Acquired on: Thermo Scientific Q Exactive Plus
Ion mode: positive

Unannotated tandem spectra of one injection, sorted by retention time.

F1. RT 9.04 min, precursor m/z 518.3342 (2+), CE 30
237.0755/1000 | 89.0596/671 | 193.0492/448 | 133.0857/421 | 177.1117/146 | 73.0288/133 | 221.1382/131 | 87.0440/128
102.0674/113 | 80.0547/89 | 149.0232/84 | 463.2916/75 | 251.6646/69 | 281.1006/67 | 229.6524/65 | 199.1247/58
243.1515/55 | 124.0800/45 | 509.8197/42 | 207.6386/38 | 480.8019/38 | 97.4224/34

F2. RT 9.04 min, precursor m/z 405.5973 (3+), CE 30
89.0596/1000 | 133.0856/743 | 177.1120/435 | 221.1379/297 | 87.0439/222 | 199.1246/170 | 102.0673/161 | 124.0804/126
243.1508/122 | 155.0988/98 | 251.6654/70 | 117.0546/69 | 265.1634/53 | 388.5698/51 | 547.3292/51 | 394.2455/49
503.3068/49 | 134.0890/45 | 164.1038/41 | 283.1735/39 | 103.0388/39 | 99.0439/38

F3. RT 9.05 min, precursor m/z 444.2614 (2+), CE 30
73.0288/1000 | 89.0597/689 | 87.0441/450 | 133.0858/406 | 103.0388/353 | 426.7428/171 | 68.0670/145 | 103.0753/132
177.1120/123 | 117.0546/97 | 97.4217/91 | 221.1384/84 | 427.2461/63 | 359.0282/62 | 147.0647/62 | 91.0572/61
205.1067/60 | 131.0700/60 | 147.1014/57 | 404.2337/56 | 413.2419/54 | 412.7445/52

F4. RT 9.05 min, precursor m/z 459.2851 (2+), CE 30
89.0597/1000 | 73.0288/871 | 133.0857/515 | 177.1123/200 | 428.2603/183 | 87.0441/152 | 221.1390/132 | 102.0673/97
117.0540/96 | 80.0545/93 | 199.1250/76 | 436.7742/74 | 180.1012/70 | 146.0937/65 | 428.7630/64 | 229.6512/62
97.4244/60 | 124.0804/60 | 437.2755/59 | 68.3402/57 | 243.1503/48 | 205.1066/45

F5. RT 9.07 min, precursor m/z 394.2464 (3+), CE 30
89.0596/1000 | 133.0857/751 | 177.1118/396 | 102.0674/217 | 221.1379/148 | 155.0988/133 | 87.0440/130 | 199.1249/126
124.0805/117 | 146.0935/73 | 283.1750/50 | 134.0893/43 | 164.1038/36 | 90.0628/35 | 131.0699/34 | 111.0728/33
199.6266/31 | 221.6402/29 | 243.1508/28 | 327.2000/28 | 117.0902/24 | 239.1479/24

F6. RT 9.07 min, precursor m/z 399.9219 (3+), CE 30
89.0596/1000 | 133.0857/823 | 177.1119/402 | 221.1385/211 | 102.0674/178 | 199.1250/168 | 87.0440/158 | 155.0985/102
124.0807/99 | 243.1506/80 | 129.0546/64 | 164.1041/63 | 147.0652/61 | 265.1646/60 | 97.4221/56 | 146.0939/55
131.0701/53 | 241.0969/51 | 255.1944/45 | 503.3073/45 | 90.0630/43 | 101.0595/39

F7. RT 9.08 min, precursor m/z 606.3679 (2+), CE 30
89.0596/1000 | 133.0856/718 | 103.0387/712 | 87.0440/486 | 177.1120/246 | 606.3715/199 | 588.8493/182 | 359.1599/170
147.0646/143 | 597.8594/141 | 131.0699/140 | 221.1380/132 | 191.0909/81 | 229.6510/81 | 251.6632/79 | 102.0673/70
97.4247/67 | 199.1241/65 | 117.0905/61 | 103.0754/56 | 207.6382/56 | 589.3491/55

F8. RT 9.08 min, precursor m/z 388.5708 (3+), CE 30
89.0596/1000 | 133.0857/764 | 177.1118/330 | 102.0674/235 | 124.0805/173 | 155.0990/152 | 87.0440/137 | 221.1378/59
199.1246/55 | 131.0698/53 | 90.0629/50 | 146.0935/49 | 283.1739/40 | 155.6004/38 | 164.1040/38 | 239.1489/33
134.0890/31 | 371.1129/29 | 168.1065/27 | 371.2242/23 | 130.0862/22 | 107.0698/22

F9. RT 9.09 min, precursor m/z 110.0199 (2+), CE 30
68.0870/1000 | 97.4250/540 | 155.4138/219 | 95.9352/171 | 65.5681/161 | 115.1834/152 | 196.0374/152 | 50.8434/146
59.2191/135

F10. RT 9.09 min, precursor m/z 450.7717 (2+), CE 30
73.0287/1000 | 89.0596/834 | 133.0856/585 | 177.1120/251 | 180.1014/186 | 87.0441/179 | 303.1703/173 | 102.0673/148
221.1380/139 | 80.0546/137 | 199.1250/136 | 124.0808/83 | 117.0544/68 | 228.1460/65 | 428.2605/61 | 212.0736/57
243.1510/57 | 146.0935/54 | 73.0650/48 | 283.1755/46 | 304.1736/42 | 74.0321/40

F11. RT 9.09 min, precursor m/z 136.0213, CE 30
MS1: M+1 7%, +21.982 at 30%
97.4241/1000 | 67.8869/833 | 67.8911/751 | 136.0212/542

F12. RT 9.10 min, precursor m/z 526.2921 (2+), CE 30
578.4039/1000 | 416.3517/478 | 85.0284/361 | 579.4062/323 | 145.0495/244 | 115.0389/233 | 73.0287/218 | 97.0283/186
89.0596/179 | 295.1022/158 | 163.0598/152 | 417.3550/144 | 127.0389/131 | 255.2107/125 | 325.1127/104 | 161.1319/102
133.0851/83 | 87.0442/63 | 86.0600/62 | 771.9340/60 | 460.1991/58 | 91.0387/56

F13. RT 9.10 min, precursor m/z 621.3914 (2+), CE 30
89.0596/1000 | 133.0857/690 | 177.1118/277 | 87.0441/210 | 612.8793/173 | 221.1381/139 | 590.8663/109 | 621.3980/101
251.6637/87 | 102.0675/84 | 199.1249/73 | 229.6516/72 | 613.3779/63 | 273.6774/61 | 124.0804/61 | 207.6376/58
155.0990/51 | 243.1509/47 | 117.0905/47 | 131.0701/42 | 591.3664/41 | 960.5860/40

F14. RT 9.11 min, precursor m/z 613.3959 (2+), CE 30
89.0596/1000 | 133.0856/751 | 87.0440/304 | 177.1119/269 | 613.3956/214 | 604.8818/139 | 221.1382/136 | 1180.7228/115
131.0701/78 | 103.0388/65 | 199.1254/65 | 605.3798/59 | 1181.7306/55 | 117.0908/52 | 102.0673/47 | 86.0603/44
586.3562/43 | 90.0629/42 | 243.1513/42 | 283.1746/40 | 175.0959/38 | 1163.6862/37

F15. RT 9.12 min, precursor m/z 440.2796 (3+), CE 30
133.0854/1000 | 177.1120/643 | 221.1372/191 | 97.4210/180 | 97.4268/178 | 131.0704/159 | 199.1249/156 | 360.2758/129
562.3467/127 | 124.0807/126 | 102.0675/124 | 155.0985/124 | 547.3298/121 | 607.3757/110 | 898.5762/110 | 652.4157/109
146.0941/101 | 175.0965/101 | 164.1034/98 | 771.7808/97 | 638.3377/95 | 561.8604/92

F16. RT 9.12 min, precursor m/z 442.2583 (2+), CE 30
89.0596/1000 | 73.0288/720 | 133.0856/571 | 177.1118/288 | 80.0545/229 | 87.0440/198 | 199.1250/146 | 102.0675/132
221.1384/128 | 67.9117/117 | 155.0987/97 | 124.0805/71 | 117.0546/58 | 97.4220/55 | 164.1043/45 | 199.6271/37
90.0628/36 | 130.0859/35 | 73.0653/32 | 107.0700/31 | 146.0935/28 | 134.0892/27

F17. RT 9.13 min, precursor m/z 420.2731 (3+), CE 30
89.0596/1000 | 133.0857/962 | 177.1119/535 | 221.1384/347 | 199.1250/277 | 102.0673/200 | 87.0441/170 | 124.0806/132
155.0985/130 | 243.1515/114 | 146.0934/105 | 408.9213/88 | 265.1629/87 | 97.4256/81 | 229.6509/73 | 251.6645/66
547.3364/60 | 199.6263/57 | 207.6380/57 | 134.0891/57 | 131.0701/55 | 221.6400/55

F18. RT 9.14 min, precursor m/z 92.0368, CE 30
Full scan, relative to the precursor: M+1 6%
89.0019/1000 | 52.0184/534 | 58.9906/356

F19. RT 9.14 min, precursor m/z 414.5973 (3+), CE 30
89.0597/1000 | 133.0857/805 | 177.1120/441 | 221.1383/236 | 199.1252/229 | 87.0441/182 | 243.1513/132 | 102.0674/127
155.0986/120 | 124.0818/72 | 265.1640/67 | 146.0940/60 | 283.1746/53 | 131.0699/47 | 134.0891/45 | 117.0906/40
547.3281/38 | 503.3053/37 | 90.0629/36 | 97.4220/35 | 155.6004/35 | 591.3597/35

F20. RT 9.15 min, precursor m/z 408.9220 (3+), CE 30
89.0597/1000 | 133.0857/797 | 177.1119/396 | 352.2230/273 | 102.0674/260 | 221.1386/248 | 87.0441/183 | 199.1248/160
124.0806/137 | 164.1062/134 | 155.0989/132 | 98.0598/115 | 334.2122/115 | 353.2251/96 | 249.1594/91 | 146.0936/88
168.1067/60 | 131.0703/57 | 243.1518/51 | 199.6268/45 | 547.3323/39 | 283.1734/38

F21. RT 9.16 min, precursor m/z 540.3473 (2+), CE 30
89.0596/1000 | 133.0856/557 | 177.1118/282 | 87.0440/213 | 221.1384/157 | 102.0672/154 | 80.0545/147 | 229.6511/140
199.1255/120 | 251.6651/102 | 207.6388/96 | 124.0802/95 | 243.1508/89 | 531.8336/88 | 97.4213/63 | 146.0933/56
273.6772/52 | 131.0701/49 | 117.0905/43 | 502.8173/43 | 540.3506/43 | 155.0985/42

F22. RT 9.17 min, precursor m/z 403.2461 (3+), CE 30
89.0596/1000 | 133.0856/834 | 177.1119/420 | 102.0674/238 | 124.0805/178 | 87.0440/150 | 155.0989/142 | 199.1251/112
221.1381/106 | 146.0936/84 | 164.1049/58 | 283.1749/54 | 111.0724/46 | 90.0628/43 | 131.0699/39 | 239.1482/33
175.6117/30 | 102.5690/28 | 134.0887/26 | 178.1145/24 | 117.0907/24 | 168.1066/23

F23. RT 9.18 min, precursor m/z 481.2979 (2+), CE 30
73.0288/1000 | 89.0597/896 | 133.0858/567 | 177.1120/211 | 221.1385/154 | 87.0441/151 | 458.7873/143 | 450.2742/110
80.0546/108 | 102.0674/99 | 199.1249/80 | 243.1511/80 | 146.0938/63 | 117.0546/59 | 459.2890/58 | 124.0807/54
450.7761/54 | 68.0559/53 | 472.7855/52 | 205.1069/51 | 229.6520/45 | 251.6653/44

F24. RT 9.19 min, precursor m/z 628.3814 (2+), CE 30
89.0597/1000 | 103.0389/696 | 133.0858/668 | 87.0441/527 | 628.3840/353 | 177.1120/263 | 610.8657/179 | 131.0702/127
221.1389/123 | 147.0649/118 | 619.8712/110 | 611.3687/106 | 251.6642/94 | 229.6514/94 | 199.1251/88 | 191.0913/87
102.0676/84 | 207.6380/70 | 175.0961/66 | 273.6779/57 | 124.0803/57 | 235.1176/56

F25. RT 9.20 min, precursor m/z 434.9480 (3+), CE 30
133.0858/1000 | 177.1121/466 | 221.1382/297 | 199.1252/170 | 102.0675/170 | 124.0802/170 | 155.0991/146 | 243.1516/141
103.0389/99 | 131.0700/84 | 221.6398/68 | 229.6509/65 | 117.0545/63 | 207.6383/60 | 222.1481/59 | 423.5969/57
283.1741/57 | 265.1638/55 | 546.8374/54 | 146.0939/53 | 417.9215/48 | 134.0892/48

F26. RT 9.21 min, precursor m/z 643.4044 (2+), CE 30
89.0596/1000 | 133.0856/754 | 177.1119/298 | 634.8912/217 | 643.4075/182 | 221.1382/169 | 251.6643/116 | 229.6517/109
635.3919/89 | 243.1516/88 | 102.0675/85 | 626.3810/74 | 199.1248/73 | 273.6776/67 | 124.0803/65 | 612.8761/64
131.0699/61 | 265.1649/57 | 207.6385/55 | 916.5701/51 | 117.0909/48 | 155.0990/46

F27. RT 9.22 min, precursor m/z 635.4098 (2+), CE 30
89.0597/1000 | 133.0858/741 | 177.1120/281 | 221.1379/157 | 103.0388/99 | 635.4035/95 | 131.0703/70 | 229.6519/65
102.0675/65 | 199.1250/64 | 243.1515/63 | 117.0908/61 | 175.0959/52 | 134.0891/50 | 124.0805/44 | 207.6384/41
283.1740/40 | 155.0986/38 | 97.4228/38 | 90.0629/37 | 626.8859/34 | 213.1230/34

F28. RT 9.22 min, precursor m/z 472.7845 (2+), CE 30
73.0288/1000 | 89.0597/908 | 133.0857/501 | 177.1125/203 | 87.0441/158 | 102.0674/114 | 117.0545/101 | 221.1384/100
199.1251/88 | 80.0547/67 | 124.0810/63 | 243.1519/54 | 146.0933/52 | 73.0653/47 | 205.1073/47 | 68.1385/45
450.2715/41 | 155.0984/41 | 131.0703/39 | 134.0888/38 | 120.0807/37 | 117.0906/34

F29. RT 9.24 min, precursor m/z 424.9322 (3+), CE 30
89.0596/1000 | 133.0857/833 | 103.0388/503 | 177.1119/399 | 221.1386/179 | 131.0700/131 | 199.1247/129 | 102.0676/121
407.9110/104 | 175.0963/101 | 109.0570/96 | 407.5781/96 | 147.0649/93 | 155.0990/89 | 243.1505/82 | 153.0835/81
129.0542/76 | 191.0912/73 | 197.1094/60 | 117.0907/59 | 134.0890/59 | 124.0805/58

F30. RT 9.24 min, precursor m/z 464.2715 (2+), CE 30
89.0596/1000 | 73.0287/789 | 133.0856/622 | 177.1119/312 | 87.0440/207 | 80.0546/158 | 102.0673/152 | 199.1249/125
221.1385/108 | 124.0805/81 | 155.0988/74 | 117.0542/63 | 146.0934/45 | 131.0699/42 | 283.1734/40 | 199.6259/36
243.1504/35 | 73.0651/34 | 90.0630/34 | 164.1040/28 | 117.0910/27 | 113.0595/26

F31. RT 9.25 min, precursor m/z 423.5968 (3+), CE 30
89.0597/1000 | 133.0857/864 | 177.1119/409 | 221.1385/222 | 102.0674/193 | 199.1250/164 | 155.0990/147 | 124.0805/122
243.1514/72 | 146.0938/64 | 131.0702/55 | 164.1042/49 | 283.1739/46 | 90.0627/42 | 97.4249/42 | 265.1642/37
134.0890/37 | 168.1063/36 | 221.6391/34 | 117.0907/29 | 111.0725/29 | 175.0964/27

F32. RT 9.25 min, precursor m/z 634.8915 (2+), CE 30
89.0596/1000 | 133.0857/757 | 177.1120/315 | 221.1385/187 | 243.1512/105 | 199.1249/105 | 229.6516/86 | 102.0675/85
131.0702/69 | 207.6383/60 | 124.0804/59 | 251.6645/55 | 103.0389/47 | 117.0907/46 | 175.0966/45 | 265.1643/41
283.1747/37 | 155.0992/34 | 273.6773/30 | 97.4225/27 | 309.1909/27 | 221.6400/27

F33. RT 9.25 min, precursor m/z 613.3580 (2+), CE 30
89.0597/1000 | 133.0857/761 | 103.0388/698 | 87.0441/455 | 177.1119/286 | 221.1383/163 | 595.8403/137 | 131.0700/107
147.0650/98 | 243.1508/79 | 199.1249/77 | 604.8464/76 | 229.6514/70 | 596.3360/69 | 191.0910/67 | 124.0805/61
251.6640/58 | 235.1181/54 | 175.0959/52 | 117.0910/50 | 102.0674/49 | 207.6373/49

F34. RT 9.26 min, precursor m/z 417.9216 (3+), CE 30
89.0597/1000 | 133.0857/767 | 177.1120/369 | 102.0674/271 | 87.0441/180 | 124.0805/173 | 155.0989/107 | 294.1363/107
199.1251/107 | 221.1385/81 | 146.0937/80 | 164.1045/68 | 283.1754/50 | 131.0697/43 | 134.0893/38 | 90.0631/37
102.5692/35 | 168.1068/31 | 177.6138/28 | 117.0907/28 | 111.0727/27 | 153.5993/25

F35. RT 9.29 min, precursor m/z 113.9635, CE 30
98.5092/1000 | 69.1488/969 | 68.0772/880 | 101.4817/876 | 79.5114/874 | 60.1892/815 | 68.7581/757

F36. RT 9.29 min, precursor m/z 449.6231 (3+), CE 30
133.0857/1000 | 177.1120/525 | 221.1383/344 | 102.0674/246 | 199.1253/194 | 124.0807/171 | 243.1513/154 | 155.0989/116
431.3346/101 | 229.6507/84 | 265.1634/82 | 547.3318/77 | 131.0702/70 | 438.6084/61 | 134.0890/59 | 146.0937/58
438.2717/55 | 591.3579/54 | 117.0544/52 | 164.1043/50 | 251.6640/48 | 117.0907/44

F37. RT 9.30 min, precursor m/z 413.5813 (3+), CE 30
89.0597/1000 | 133.0857/873 | 103.0388/491 | 87.0441/452 | 177.1120/420 | 397.2807/239 | 102.0674/219 | 117.0908/183
221.1383/155 | 199.1249/141 | 131.0699/135 | 124.0804/134 | 155.0988/120 | 164.1042/65 | 175.1327/64 | 129.0544/62
147.0650/60 | 109.0570/59 | 103.0751/58 | 134.0891/58 | 146.0936/52 | 243.1510/52

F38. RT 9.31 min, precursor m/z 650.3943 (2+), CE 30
133.0858/1000 | 103.0388/813 | 650.3934/605 | 570.3085/423 | 177.1119/358 | 632.8761/321 | 641.8834/193 | 147.0650/185
221.1383/184 | 510.2877/182 | 633.3779/178 | 131.0703/157 | 229.6512/156 | 251.6648/136 | 412.3211/131 | 191.0907/120
117.0909/107 | 102.0675/99 | 175.0968/92 | 258.6541/89 | 571.3117/83 | 273.6776/83

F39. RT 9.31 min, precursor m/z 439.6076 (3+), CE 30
133.0858/1000 | 103.0388/580 | 177.1118/478 | 102.0674/234 | 221.1387/195 | 109.0575/148 | 131.0701/148 | 147.0648/129
199.1254/127 | 124.0808/117 | 175.0964/115 | 422.5902/115 | 422.2521/114 | 243.1517/112 | 129.0544/105 | 153.0832/97
229.6513/91 | 155.0986/83 | 191.0901/69 | 265.1642/68 | 178.1157/68 | 197.1092/66

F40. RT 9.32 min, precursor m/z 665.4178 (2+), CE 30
133.0857/1000 | 177.1119/377 | 656.9052/273 | 665.4198/272 | 221.1385/209 | 657.4075/170 | 229.6516/148 | 102.0674/130
251.6642/128 | 243.1521/96 | 273.6776/94 | 124.0806/91 | 131.0700/71 | 207.6385/70 | 648.3934/68 | 199.1247/64
117.0908/61 | 265.1643/49 | 1092.6677/49 | 283.1746/47 | 155.0984/45 | 134.0889/44

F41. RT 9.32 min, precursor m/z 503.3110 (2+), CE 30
89.0596/1000 | 73.0287/906 | 133.0856/615 | 177.1119/226 | 87.0439/178 | 102.0673/156 | 221.1382/132 | 480.8007/126
80.0545/110 | 124.0805/104 | 117.0542/82 | 162.1122/80 | 86.0601/77 | 229.6517/77 | 199.1252/71 | 472.2863/70
228.1461/66 | 243.1512/62 | 146.0933/59 | 475.2916/58 | 481.3015/55 | 494.8004/52

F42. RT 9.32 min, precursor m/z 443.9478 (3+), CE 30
133.0857/1000 | 177.1118/511 | 221.1383/269 | 102.0673/220 | 199.1249/186 | 124.0806/139 | 243.1512/134 | 155.0989/120
131.0701/68 | 265.1646/67 | 146.0934/62 | 164.1045/60 | 283.1747/58 | 134.0889/53 | 229.6507/45 | 221.6395/45
117.0907/44 | 168.1064/43 | 103.0388/41 | 547.3328/40 | 207.6377/40 | 503.3064/39

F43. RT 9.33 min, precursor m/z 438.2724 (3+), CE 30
133.0856/1000 | 177.1119/540 | 102.0673/294 | 221.1381/267 | 199.1250/191 | 124.0805/186 | 155.0988/158 | 146.0935/106
243.1508/102 | 131.0701/72 | 164.1045/59 | 97.4228/54 | 103.0388/53 | 283.1737/50 | 265.1637/49 | 117.0908/45
168.1063/44 | 134.0890/44 | 178.1148/38 | 199.6265/37 | 124.5820/35 | 327.2002/35

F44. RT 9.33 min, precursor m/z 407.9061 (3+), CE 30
133.0858/1000 | 89.0596/996 | 87.0441/532 | 177.1119/459 | 103.0386/417 | 102.0675/213 | 352.2217/199 | 97.4249/197
124.0804/178 | 155.0988/149 | 199.1245/130 | 221.1371/125 | 372.1161/110 | 131.0706/96 | 771.1370/82 | 1117.6530/68
578.4890/67 | 373.1195/66 | 134.0899/61 | 146.0948/60 | 621.2947/58 | 781.0101/58

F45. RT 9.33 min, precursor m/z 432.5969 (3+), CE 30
133.0857/1000 | 177.1119/520 | 102.0674/281 | 155.0989/219 | 124.0803/212 | 221.1382/172 | 199.1250/156 | 146.0935/89
131.0704/67 | 164.1036/64 | 283.1752/64 | 97.4250/53 | 168.1064/43 | 111.0728/42 | 177.6135/41 | 134.0888/40
117.0908/39 | 153.5989/36 | 90.0628/35 | 243.1512/34 | 133.5871/33 | 239.1485/33

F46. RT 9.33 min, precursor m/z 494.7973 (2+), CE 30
73.0288/1000 | 89.0597/918 | 133.0857/525 | 177.1118/210 | 87.0441/180 | 221.1385/179 | 80.0547/111 | 117.0547/96
102.0675/94 | 199.1247/87 | 205.1073/70 | 243.1503/65 | 124.0805/65 | 229.6519/43 | 131.0699/43 | 146.0937/41
73.0652/36 | 228.1459/34 | 155.0985/33 | 480.8004/33 | 283.1748/32 | 221.6387/31

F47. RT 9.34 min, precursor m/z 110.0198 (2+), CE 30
97.4266/1000 | 97.4198/464 | 70.4409/300 | 138.2842/292 | 71.7026/285 | 125.3083/281 | 123.8767/273

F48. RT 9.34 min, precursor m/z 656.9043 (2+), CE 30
133.0856/1000 | 177.1119/404 | 221.1383/234 | 199.1252/140 | 229.6517/136 | 243.1514/120 | 102.0674/97 | 131.0699/86
207.6380/85 | 251.6643/80 | 117.0908/67 | 103.0388/64 | 283.1758/57 | 265.1645/55 | 273.6772/51 | 155.0986/47
124.0813/47 | 639.3000/45 | 175.0961/44 | 456.2139/40 | 656.8984/37 | 134.0889/36

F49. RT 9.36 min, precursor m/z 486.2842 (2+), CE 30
89.0596/1000 | 73.0287/884 | 133.0857/657 | 177.1118/369 | 80.0545/243 | 87.0440/226 | 102.0674/173 | 221.1382/141
199.1252/140 | 155.0986/109 | 124.0805/86 | 117.0544/73 | 73.0651/55 | 146.0935/48 | 131.0699/48 | 164.1037/47
283.1749/46 | 243.1493/43 | 117.0906/37 | 107.0702/35 | 175.0964/33 | 134.0888/28

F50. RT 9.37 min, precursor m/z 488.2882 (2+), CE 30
73.0288/1000 | 89.0597/950 | 87.0441/534 | 133.0858/523 | 103.0388/447 | 117.0545/211 | 177.1118/177 | 221.1376/91
80.0546/87 | 131.0700/86 | 457.2628/80 | 465.7780/80 | 488.2921/75 | 103.0751/70 | 102.0676/66 | 68.2013/63
147.0648/58 | 205.1068/56 | 199.1249/55 | 175.0960/51 | 134.0892/51 | 229.6520/50

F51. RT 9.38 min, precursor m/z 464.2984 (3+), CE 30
133.0857/1000 | 177.1119/515 | 221.1382/328 | 102.0674/243 | 199.1251/188 | 243.1512/142 | 155.0989/135 | 124.0806/129
265.1646/94 | 229.6519/91 | 251.6642/90 | 146.0938/75 | 438.2738/71 | 131.0701/65 | 273.6785/63 | 452.9512/59
283.1747/59 | 207.6379/53 | 591.3593/53 | 547.3328/52 | 453.2824/51 | 117.0907/46

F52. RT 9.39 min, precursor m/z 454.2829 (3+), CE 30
133.0857/1000 | 103.0388/603 | 177.1119/427 | 131.0701/229 | 221.1383/216 | 102.0674/179 | 436.9285/173 | 199.1246/159
147.0649/139 | 124.0810/123 | 243.1513/123 | 175.0968/107 | 437.2615/103 | 129.0545/99 | 109.0571/89 | 153.0834/85
155.0989/80 | 191.0912/76 | 265.1632/67 | 134.0890/67 | 251.6640/64 | 117.0908/64

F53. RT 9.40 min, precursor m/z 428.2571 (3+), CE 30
89.0597/1000 | 133.0857/832 | 103.0388/531 | 177.1119/406 | 221.1382/184 | 199.1252/175 | 124.0806/167 | 102.0674/150
155.0987/122 | 131.0702/110 | 146.0938/97 | 243.1528/63 | 175.0962/63 | 103.0751/60 | 191.0909/58 | 147.0651/58
134.0887/55 | 283.1744/54 | 235.1168/45 | 206.1148/44 | 129.0543/44 | 97.4227/42

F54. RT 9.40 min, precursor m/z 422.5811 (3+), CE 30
89.0597/1000 | 133.0858/804 | 103.0388/447 | 177.1119/421 | 102.0673/217 | 124.0805/196 | 155.0989/136 | 221.1384/105
199.1255/103 | 131.0701/102 | 301.1541/97 | 146.0936/92 | 129.0542/64 | 103.0750/63 | 134.0889/54 | 283.1736/51
175.0961/50 | 97.4273/38 | 109.0569/36 | 97.4208/36 | 117.0908/36 | 168.1065/36

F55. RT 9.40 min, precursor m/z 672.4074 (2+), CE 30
133.0858/1000 | 103.0389/942 | 672.4089/692 | 177.1120/369 | 654.8906/281 | 147.0651/234 | 655.3934/233 | 663.8964/181
221.1386/156 | 229.6512/152 | 251.6649/135 | 273.6770/129 | 131.0701/126 | 102.0676/115 | 191.0914/105 | 117.0907/86
243.1507/83 | 664.3965/80 | 175.0968/76 | 109.0572/76 | 207.6385/71 | 258.6549/70

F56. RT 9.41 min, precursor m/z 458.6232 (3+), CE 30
133.0857/1000 | 177.1120/511 | 221.1384/344 | 199.1251/231 | 102.0675/208 | 243.1517/142 | 155.0987/140 | 124.0805/109
229.6516/94 | 265.1635/75 | 146.0937/67 | 251.6645/64 | 283.1752/63 | 207.6386/62 | 131.0704/57 | 134.0892/56
117.0910/53 | 164.1041/53 | 221.6402/45 | 239.1484/42 | 175.0962/42 | 199.6271/39

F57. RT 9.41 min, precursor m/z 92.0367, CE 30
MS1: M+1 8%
68.0812/1000 | 89.0020/730 | 52.0188/515 | 53.0436/197

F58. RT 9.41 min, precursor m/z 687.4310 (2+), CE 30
133.0857/1000 | 687.4310/399 | 177.1119/372 | 678.9178/341 | 221.1384/187 | 679.4190/175 | 251.6641/137 | 102.0674/132
229.6514/128 | 273.6771/88 | 199.1246/84 | 117.0909/80 | 131.0701/71 | 124.0805/70 | 243.1518/66 | 207.6379/58
295.6900/53 | 1004.6212/52 | 353.2175/51 | 265.1638/49 | 155.0989/46 | 670.4045/46

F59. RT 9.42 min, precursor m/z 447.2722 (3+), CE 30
133.0857/1000 | 177.1120/526 | 102.0674/371 | 124.0804/211 | 155.0989/210 | 221.1380/193 | 199.1250/162 | 430.3306/144
146.0937/112 | 283.1750/76 | 164.1040/69 | 168.1067/65 | 131.0704/64 | 134.0892/56 | 102.5691/50 | 199.6263/47
117.0908/45 | 273.2198/43 | 149.0233/41 | 175.0965/39 | 265.1640/36 | 153.5992/34

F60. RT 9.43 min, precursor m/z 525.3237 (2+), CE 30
73.0287/1000 | 89.0596/944 | 133.0856/588 | 177.1119/219 | 87.0440/188 | 102.0673/151 | 502.8133/126 | 80.0546/123
229.6514/119 | 221.1378/103 | 124.0803/101 | 516.8149/90 | 251.6644/80 | 243.1519/79 | 207.6390/70 | 494.2993/61
117.0543/61 | 205.1066/61 | 199.1252/60 | 265.1651/52 | 117.0909/51 | 146.0937/49

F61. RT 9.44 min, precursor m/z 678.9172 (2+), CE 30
133.0856/1000 | 177.1118/385 | 221.1382/227 | 229.6517/129 | 102.0674/120 | 243.1514/98 | 199.1251/95 | 251.6644/80
131.0699/79 | 207.6381/72 | 117.0906/68 | 124.0806/62 | 283.1750/54 | 265.1646/52 | 273.6779/50 | 103.0387/50
134.0890/50 | 155.0986/48 | 175.0961/47 | 327.2001/43 | 1136.6985/42 | 97.4225/42

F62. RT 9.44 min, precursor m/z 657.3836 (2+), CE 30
103.0388/1000 | 133.0857/854 | 177.1120/395 | 639.8651/156 | 131.0700/152 | 147.0649/144 | 221.1383/141 | 639.3033/137
648.8715/119 | 191.0915/106 | 235.1170/86 | 129.0545/75 | 456.2132/75 | 251.6642/70 | 207.6388/70 | 102.0675/66
243.1521/64 | 175.0960/60 | 117.0908/59 | 109.0569/58 | 199.1248/55 | 229.6518/55

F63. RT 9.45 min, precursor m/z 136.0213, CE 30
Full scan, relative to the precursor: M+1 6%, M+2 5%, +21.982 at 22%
67.8412/1000 | 136.0214/736 | 97.4272/342 | 97.4209/335 | 67.8453/274 | 98.4348/152 | 82.6813/137 | 52.4306/137
71.1243/131
